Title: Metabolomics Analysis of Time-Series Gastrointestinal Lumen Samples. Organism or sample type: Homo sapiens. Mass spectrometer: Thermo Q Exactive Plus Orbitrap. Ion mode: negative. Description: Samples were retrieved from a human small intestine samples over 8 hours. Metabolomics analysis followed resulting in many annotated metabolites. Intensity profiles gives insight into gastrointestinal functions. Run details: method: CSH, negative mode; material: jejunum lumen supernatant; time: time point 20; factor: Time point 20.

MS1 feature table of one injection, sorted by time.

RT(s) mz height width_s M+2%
749 123.0072 1.2e5 7 -
749 199.1329 6.3e4 7 -
750 212.1344 4.7e5 5 -
750 141.0218 2.0e5 11 -
750 357.2824 2.0e5 4 -
750 241.0186 1.6e5 8 -
750 328.1674 1.5e5 5 -
750 242.1750 1.4e5 6 -
750 116.9709 5.6e5 21 -
750 411.2866 2.6e5 14 -
750 465.3242 2.0e5 10 -
750 483.3269 1.7e5 2 -
750 304.2092 1.6e5 5 -
750 287.1139 1.4e5 4 -
750 150.0005 1.3e5 6 -
750 268.1158 1.2e5 6 -
751 186.1123 6.7e5 38 -
751 420.3217 3.1e5 10 -
751 348.2300 2.2e5 4 -
751 141.0088 2.2e5 5 -
751 198.9742 1.9e5 17 -
751 192.9573 1.9e5 3 -
751 255.1528 1.9e5 7 -
751 389.2896 1.8e5 4 -
751 482.3319 1.8e5 4 -
751 240.1597 1.4e5 13 -
751 339.1988 1.4e5 3 -
751 135.0436 1.3e5 16 -
751 282.2510 1.3e5 15 -
751 304.9949 1.2e5 4 -
751 256.9332 7.2e4 7 -
751 200.1278 7.0e4 4 -
751 156.1015 6.9e4 11 -
751 119.0235 6.7e4 13 -
751 146.9644 6.5e4 15 -
751 123.0106 2.4e5 16 -
751 119.9454 1.7e5 3 -
751 435.3303 1.5e5 4 -
751 169.0857 6.7e4 6 -
752 172.0965 2.9e5 30 -
752 238.9470 1.7e5 4 -
752 287.9682 1.6e5 7 -
752 287.1968 1.3e5 9 -
752 349.0400 1.2e5 10 -
752 329.0392 7.1e4 9 -
752 410.2928 1.9e5 8 -
752 282.9748 1.8e5 6 -
752 463.0113 1.4e5 3 -
752 226.1437 1.3e5 4 -
752 461.3656 1.2e5 8 -
752 294.2430 7.2e4 4 -
752 263.0119 6.8e4 7 -
752 307.1132 6.3e4 6 -
753 130.9503 7.0e4 9 -
753 185.1169 1.3e5 6 -
754 356.2797 3.6e5 36 -
754 184.0965 1.8e5 6 -
754 160.0964 1.4e5 7 -
754 340.9331 1.2e5 6 -
754 341.1262 1.1e5 11 -
754 344.1345 1.1e5 5 -
754 417.3048 8.9e4 6 -
754 194.9874 6.8e4 6 -
754 388.2693 6.2e4 7 -
754 157.0855 4.2e5 35 -
754 171.1376 3.6e5 44 -
754 294.1785 3.0e5 32 -
754 212.0960 2.3e5 33 -
754 265.9460 1.4e5 14 -
754 213.0225 1.2e5 3 -
754 458.9400 1.2e5 3 -
754 441.2795 1.2e5 4 -
754 269.2116 1.1e5 11 -
754 547.4205 1.1e5 10 -
754 262.0666 1.0e5 4 -
754 298.9218 7.0e4 6 -
754 371.2357 6.9e4 6 -
755 126.0908 4.0e5 12 -
755 507.3735 3.3e5 16 -
755 254.1000 7.1e4 11 -
755 211.2259 1.8e5 8 -
755 619.4599 1.2e5 5 -
755 215.0808 9.3e4 16 -
755 347.0101 6.2e4 11 -
755 263.9490 4.3e5 20 -
755 141.0089 2.3e5 5 -
755 143.9899 2.2e5 3 -
755 148.1117 1.6e5 3 -
755 203.0314 1.5e5 3 -
755 308.9508 7.1e4 8 -
756 118.0282 2.9e5 29 -
756 212.0995 2.1e5 4 -
756 427.0174 1.4e5 2 -
756 332.2353 1.3e5 9 -
756 212.1040 1.3e5 4 -
756 212.0384 7.9e4 5 -
756 486.9710 6.6e4 3 -
756 445.3527 6.3e4 3 -
756 116.9709 6.5e5 11 -
756 118.9679 3.3e5 21 -
